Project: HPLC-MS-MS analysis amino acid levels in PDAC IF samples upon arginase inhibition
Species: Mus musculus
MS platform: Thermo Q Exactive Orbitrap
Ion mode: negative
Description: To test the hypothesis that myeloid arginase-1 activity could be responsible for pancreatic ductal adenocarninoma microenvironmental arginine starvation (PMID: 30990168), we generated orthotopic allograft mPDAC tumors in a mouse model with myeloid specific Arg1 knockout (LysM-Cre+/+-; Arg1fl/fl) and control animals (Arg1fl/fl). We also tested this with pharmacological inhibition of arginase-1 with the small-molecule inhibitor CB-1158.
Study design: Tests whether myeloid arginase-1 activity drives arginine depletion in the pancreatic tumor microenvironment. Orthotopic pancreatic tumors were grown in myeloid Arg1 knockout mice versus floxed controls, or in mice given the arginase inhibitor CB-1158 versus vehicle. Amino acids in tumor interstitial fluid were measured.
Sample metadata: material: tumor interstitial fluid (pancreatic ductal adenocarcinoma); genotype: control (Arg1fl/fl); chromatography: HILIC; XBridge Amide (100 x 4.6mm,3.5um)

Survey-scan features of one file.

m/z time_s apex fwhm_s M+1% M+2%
253.1810 241 4.3e4 13 - -
285.2441 241 3.2e4 9 - -
335.2231 243 2.0e5 20 31 -
303.1734 243 1.3e5 7 - -
255.1971 243 9.0e4 13 - -
477.1762 243 7.2e4 10 - -
102.0559 243 5.7e4 189 - -
119.0253 243 4.0e4 12 - -
139.0514 243 2.8e4 9 - -
148.9066 244 5.3e5 6 - -
447.1349 244 4.7e5 9 21 -
281.2126 244 2.8e5 9 17 -
68.9958 244 2.1e5 9 - -
417.1563 244 2.0e5 12 20 -
120.9012 244 1.8e5 13 - -
291.1452 244 1.8e5 12 - -
359.2236 244 1.6e5 13 - -
377.1746 244 1.2e5 9 - -
455.0130 244 1.1e5 9 - -
404.0166 244 6.3e4 13 - -
156.9978 244 6.0e4 7 - -
257.1757 244 4.9e4 23 - -
132.0568 244 3.1e4 12 - -
118.9042 246 4.5e5 13 - -
116.9072 246 4.5e5 13 - -
160.8970 246 3.4e5 12 - -
181.0508 246 2.6e5 12 - -
315.1733 246 1.5e5 10 - -
453.1324 246 9.0e4 10 - -
268.7788 246 6.8e4 17 - -
317.1706 246 5.7e4 9 - -
162.8941 247 3.2e5 13 - -
173.9868 247 6.7e4 12 - -
148.9067 249 6.1e5 6 - -
171.1392 249 4.8e5 10 11 -
293.1759 249 3.0e5 7 - -
180.8791 249 2.7e5 7 - -
337.1426 249 2.7e5 7 - -
277.1575 249 2.4e5 10 - -
361.2384 249 1.9e5 10 - -
159.8695 249 1.7e5 9 - -
481.3540 249 1.5e5 6 - -
164.8911 249 1.4e5 12 - -
339.1583 249 1.4e5 7 - -
323.1845 249 1.3e5 7 - -
253.0508 249 9.9e4 16 - -
183.1392 249 9.0e4 16 - -
279.1542 249 8.7e4 7 - -
156.9978 249 6.9e4 7 - -
218.9969 249 4.9e4 6 - -
261.1860 249 4.2e4 9 - -
105.9604 249 4.0e4 10 - -
360.2269 249 4.0e4 12 - -
142.0411 249 3.9e4 19 - -
123.0564 249 3.0e4 6 - -
362.7146 250 6.4e5 9 - -
114.9363 250 4.5e5 38 - -
265.1809 250 4.4e5 14 15 -
275.1419 250 4.2e5 7 15 34
224.8036 250 3.6e5 7 - -
247.8097 250 3.3e5 6 - -
226.8012 250 2.5e5 7 - -
207.0122 250 2.4e5 9 - -
311.2230 250 2.1e5 13 - -
321.1686 250 2.0e5 6 - -
116.9345 250 2.0e5 48 - -
163.1130 250 1.7e5 9 - -
479.3378 250 1.6e5 6 - -
149.1336 250 9.3e4 7 - -
269.1393 250 8.5e4 10 - -
229.1808 250 8.5e4 12 - -
449.1509 250 8.3e4 7 - -
377.1997 250 7.8e4 7 - -
209.1184 250 7.5e4 12 - -
221.8007 250 7.3e4 6 - -
141.0112 250 6.4e4 19 - -
335.1541 250 6.0e4 6 - -
147.9467 250 5.6e4 23 - -
150.0562 250 3.2e4 10 - -
132.8679 252 4.0e5 16 - -
215.8377 252 3.2e5 7 - -
193.1236 252 1.8e5 8 - -
279.1239 252 1.6e5 8 - -
227.1655 252 1.5e5 10 - -
217.8360 252 1.3e5 7 - -
223.7984 252 1.1e5 7 - -
136.8633 252 1.1e5 13 - -
126.9001 252 6.4e4 14 - -
429.3017 252 5.6e4 7 - -
355.1405 252 5.5e4 6 - -
263.1654 252 4.3e4 6 - -
195.0664 252 4.3e4 13 - -
278.9948 252 4.2e4 9 - -
212.8349 252 3.5e4 9 - -
214.8330 252 3.4e4 6 - -
134.8652 253 2.3e5 16 - -
127.8974 253 2.2e5 19 - -
157.0871 253 1.7e5 10 - -
248.0801 253 1.6e5 10 - -
225.0076 253 1.1e5 8 - -
116.0539 253 8.7e4 9 - -
155.1079 254 2.9e5 9 - -
313.2385 254 2.0e5 9 26 -
483.1767 254 1.5e5 7 - -
167.1078 254 1.1e5 10 - -
63.9624 254 1.1e5 7 - -
404.1881 254 9.7e4 7 - -
315.1967 254 9.5e4 11 - -
251.1418 254 6.6e4 8 - -
179.0715 254 5.8e4 22 - -
467.2026 254 5.3e4 9 - -
309.2074 254 5.2e4 10 - -
227.1289 254 4.1e4 7 - -
141.9969 254 3.9e4 46 - -
227.0413 254 3.5e4 6 - -
137.0245 256 6.5e5 9 8 -
165.0922 256 5.2e5 7 9 -
185.1184 256 3.5e5 7 - -
211.1341 256 2.8e5 7 - -
333.2076 256 2.6e5 9 20 -
436.2835 256 2.2e5 7 25 -
357.1559 256 2.1e5 7 - -
297.1346 256 1.9e5 9 - -
465.1665 256 1.9e5 7 - -
389.1918 256 1.9e5 7 35 -
149.0009 256 1.5e5 26 - -
353.2339 256 1.3e5 7 - -
171.0123 256 1.2e5 9 - -
383.2442 256 1.2e5 9 - -
163.0765 256 1.2e5 6 - -
249.1264 256 9.3e4 7 - -
167.0203 256 8.9e4 7 - -
221.0819 256 8.5e4 6 - -
369.2290 256 7.9e4 7 - -
462.2989 256 7.3e4 7 - -
163.0402 256 6.9e4 13 - -
201.1498 256 6.4e4 9 - -
379.2493 256 6.3e4 14 - -
179.0117 256 6.2e4 25 - -
233.1182 256 5.9e4 6 - -
183.1027 256 5.7e4 11 - -
173.1183 256 5.5e4 9 - -
207.1026 256 5.4e4 14 - -
199.1341 256 5.2e4 14 - -
285.2073 256 5.2e4 9 - -
452.2787 256 5.1e4 6 - -
311.1266 256 4.9e4 9 - -
349.2028 256 4.8e4 6 - -
410.2015 256 4.8e4 7 - -
283.1914 256 4.8e4 22 - -
147.1181 256 4.0e4 10 - -
225.0169 256 3.8e4 9 - -
266.0785 256 3.7e4 16 - -
281.1760 256 3.6e4 7 - -
221.0667 256 3.0e4 83 - -
369.1843 256 2.8e4 6 - -
333.1113 257 5.7e5 7 20 31
253.1447 257 2.6e5 7 - -
143.1078 257 1.6e5 54 - -
464.3147 257 1.2e5 7 - -
480.3103 257 8.5e4 7 - -
329.2336 257 8.4e4 6 - -
199.0072 257 6.8e4 9 - -
270.7784 257 5.5e4 17 - -
251.1291 257 4.2e4 14 - -
209.1549 257 3.7e4 6 - -
242.1762 257 3.3e4 14 - -
153.0558 257 3.1e4 52 - -
120.0167 259 3.6e4 38 - -
152.0436 259 3.1e4 22 - -
121.0139 259 2.8e4 29 - -
180.0878 259 2.5e4 57 - -
114.0561 260 6.5e5 204 - -
179.0382 260 4.7e5 93 - -
201.0256 260 4.2e5 22 9 12
173.0043 260 3.4e5 10 - -
83.0254 260 3.0e5 45 - -
192.9586 260 1.6e5 25 - -
314.9802 260 1.5e5 22 - -
172.9580 260 1.5e5 20 - -
210.9316 260 1.3e5 25 - -
175.0014 260 1.2e5 10 - -
203.9972 260 1.0e5 22 - -
156.9977 260 7.4e4 13 - -
220.9959 260 6.3e4 25 - -
194.9557 260 5.8e4 23 - -
374.9923 260 4.4e4 19 - -
235.9738 260 4.4e4 57 - -
209.9344 260 3.1e4 10 - -
174.9924 260 3.0e4 10 - -
91.0506 260 2.8e4 70 - -
208.9347 262 2.8e5 26 - -
299.0063 262 1.2e5 23 - -
250.9817 262 9.3e4 15 - -
234.9759 262 7.9e4 55 - -
226.9963 262 5.3e4 12 - -
156.9840 262 5.2e4 26 - -
202.9877 262 3.9e4 36 - -
196.9944 262 3.7e4 19 - -
252.9786 262 3.6e4 12 - -
141.0244 262 3.1e4 23 - -
424.9811 262 2.9e4 7 - -
138.9877 263 3.8e4 30 - -
143.0543 263 2.6e4 59 - -
173.9947 264 3.7e4 14 - -
262.9729 264 3.7e4 22 - -
236.9712 266 3.2e4 42 - -
190.9821 266 2.8e4 21 - -
198.0409 266 2.7e4 45 - -
213.0058 266 2.6e4 14 - -
396.9839 266 2.6e4 20 - -
89.0152 266 2.5e4 47 - -
141.0556 266 2.4e4 48 - -
119.0394 266 2.3e4 19 - -
170.9114 266 2.3e4 12 - -
84.9516 267 4.9e5 35 - -
156.9853 267 4.8e4 56 - -
154.0576 267 4.3e4 54 - -
189.9898 267 4.2e4 19 - -
138.0935 267 3.8e4 55 - -
89.0026 269 3.4e4 9 - -
126.0309 269 2.9e4 22 - -
127.0013 270 1.7e5 50 - -
223.0200 270 1.5e5 48 - -
141.0228 270 8.2e4 86 - -
404.0161 270 4.1e4 23 - -
291.7852 270 3.0e4 29 - -
168.0304 270 2.1e4 9 - -
445.1872 270 1.8e4 16 - -
124.9993 270 1.7e4 12 - -
306.9239 272 2.1e5 21 - -
167.9318 272 1.7e5 37 - -
237.9944 272 8.6e4 17 - -
142.9752 272 8.5e4 71 - -
171.0275 272 4.3e4 36 - -
159.9923 272 3.2e4 70 - -
293.0042 272 3.0e4 13 - -
148.0439 272 2.9e4 52 - -
168.9142 272 2.8e4 34 - -
192.8835 272 2.8e4 29 - -
211.8825 272 2.8e4 31 - -
140.9128 272 2.3e4 13 - -
182.0460 273 2.0e5 47 - -
242.0072 273 1.6e5 37 - -
118.0510 273 5.6e4 99 - -
169.9288 273 4.5e4 37 - -
183.9057 273 3.6e4 38 - -
219.9776 273 3.3e4 38 - -
119.0314 273 2.4e4 48 - -
145.0871 273 1.8e4 16 - -
261.8127 275 2.4e5 41 - -
61.0201 275 5.0e4 13 - -
241.0120 275 3.4e4 45 - -
138.0562 276 3.0e4 51 - -
127.9966 276 1.9e4 13 - -
130.9442 278 1.0e5 45 - -
89.0219 278 9.4e4 41 - -
141.0113 278 8.9e4 45 - -
126.9001 278 6.5e4 35 - -
156.9844 278 5.2e4 64 - -
115.0594 278 4.0e4 181 - -
320.9972 278 2.9e4 28 - -
119.0306 278 2.8e4 79 - -
135.0313 278 2.8e4 60 - -
120.0316 278 2.4e4 34 - -
113.0550 278 2.3e4 28 - -
326.1108 278 1.7e4 19 - -
178.8805 279 4.7e5 19 - -
180.8789 279 1.7e5 19 - -
141.0621 279 4.0e4 64 - -
115.9208 279 3.8e4 45 - -
129.0506 279 3.3e4 23 - -
293.7848 279 3.1e4 31 - -
89.0375 279 2.8e4 22 - -
251.2017 279 2.0e4 7 - -
157.8720 281 4.0e5 19 - -
247.8097 281 2.7e5 19 - -
249.8079 281 1.2e5 20 - -
159.8695 281 8.6e4 23 - -
100.9335 281 3.7e4 45 - -
119.0393 282 2.7e4 19 - -
201.9817 282 2.7e4 35 - -
187.0015 282 2.3e4 48 - -
120.9012 282 2.3e4 13 - -
104.0353 282 2.1e4 34 - -
231.9921 283 1.1e5 37 - -
188.9516 283 1.0e5 28 - -
211.0587 283 8.2e4 38 - -
227.0328 283 6.6e4 37 - -
190.9487 283 5.7e4 38 - -
131.0600 283 3.3e4 48 - -
214.0333 283 2.9e4 34 - -
193.0870 283 2.3e4 72 - -
165.0670 283 2.0e4 13 - -
299.2593 283 2.0e4 16 - -
420.2973 283 1.8e4 9 - -
183.0494 283 1.8e4 13 - -
235.9535 285 5.3e4 34 - -
414.2135 285 4.6e4 22 - -
60.0197 285 3.9e4 13 - -
190.8840 285 2.5e4 32 - -
180.0667 285 2.4e4 16 - -
163.8405 285 2.3e4 26 - -
213.0055 285 2.3e4 7 - -
157.0440 285 2.2e4 70 - -
160.8420 285 2.0e4 6 - -
417.5528 285 1.8e4 28 - -
318.7375 286 1.7e5 22 - -
169.0176 286 3.4e4 44 - -
171.0776 286 2.7e4 10 - -
101.0324 286 2.5e4 6 - -
165.8375 286 2.5e4 10 - -
96.9697 286 1.7e4 13 - -
194.9885 286 1.5e4 12 - -
202.0510 288 3.6e4 36 - -
119.0253 289 3.8e4 61 - -
249.0074 289 2.7e4 41 - -
311.1687 289 1.9e4 10 - -
224.8035 291 5.3e5 25 - -
316.7393 291 4.3e5 20 - -
226.8012 291 3.5e5 25 - -
228.7986 291 7.0e4 26 - -
162.8392 291 2.8e4 29 - -
119.0391 291 2.5e4 22 - -
209.0820 291 2.0e4 15 - -
125.0436 291 1.7e4 20 - -
110.9758 292 2.8e5 54 - -
175.0248 292 3.9e4 19 - -
148.0616 292 1.9e4 37 - -
259.8131 294 2.7e5 41 - -
60.0197 294 4.8e4 12 - -
140.0355 294 2.7e4 66 - -
114.9206 294 2.2e4 19 - -
122.0724 294 1.9e4 51 - -
157.0056 294 1.8e4 25 - -
396.2787 294 1.7e4 12 - -
182.9302 295 3.0e4 35 - -
189.8615 295 2.3e4 34 - -
280.2001 295 2.1e4 13 - -
140.9978 295 2.0e4 22 - -
66.0108 295 1.8e4 18 - -
148.9702 297 3.1e4 32 - -
145.0871 297 2.4e4 35 - -
72.0092 297 1.7e4 13 - -
209.9490 298 3.2e5 32 12 15
287.0020 298 4.7e4 39 - -
63.9925 298 4.3e4 59 - -
225.9266 298 4.0e4 32 - -
113.0550 298 3.0e4 32 - -
353.0738 298 2.4e4 10 - -
196.8428 298 2.0e4 23 - -
89.0369 298 1.8e4 25 - -
300.9215 299 6.5e5 19 6 -
116.9725 299 6.1e5 61 - -
141.0111 299 8.1e4 19 - -
141.0123 299 7.9e4 12 - -
130.9922 299 6.6e4 46 - -
465.1666 299 5.5e4 12 - -
383.2440 299 5.5e4 22 - -
140.9717 299 3.9e4 54 - -
353.2336 299 2.8e4 29 - -
89.0342 299 1.9e4 13 - -
259.7722 299 1.9e4 10 - -
62.9853 299 1.9e4 35 - -
445.1873 299 1.7e4 28 - -
130.0591 301 3.7e5 41 - -
256.9706 301 1.7e5 20 - -
141.0216 301 7.5e4 18 - -
258.9674 301 7.1e4 19 - -
124.0016 301 5.3e4 138 - -
60.0198 301 4.9e4 12 - -
129.0598 301 4.2e4 7 - -
111.9614 301 4.1e4 53 - -
135.0759 301 2.7e4 55 - -
401.2414 301 2.6e4 32 - -
309.2800 301 1.7e4 26 - -
165.8375 301 1.5e4 9 - -
191.8580 302 2.0e4 21 - -
126.0309 302 1.9e4 32 - -
173.0820 302 1.7e4 28 - -
132.8679 304 6.0e5 54 - -
169.8340 304 1.9e5 35 - -
288.1566 304 4.6e4 26 - -
286.1854 304 2.8e4 26 - -
138.8602 304 2.6e4 46 - -
140.9730 304 2.4e4 10 - -
216.8804 304 2.3e4 28 - -
173.8289 304 2.2e4 28 - -
66.0108 304 1.9e4 18 - -
192.0667 304 1.5e4 13 - -
134.8653 305 3.8e5 51 - -
136.8632 305 1.6e5 54 - -
171.8317 305 9.4e4 34 - -
160.8684 305 3.9e4 51 - -
89.0019 305 3.2e4 50 - -
60.0045 305 1.7e4 34 - -
167.8776 307 1.8e5 58 - -
167.8368 307 1.5e5 25 - -
197.8080 307 1.5e5 38 - -
169.8775 307 1.3e5 16 - -
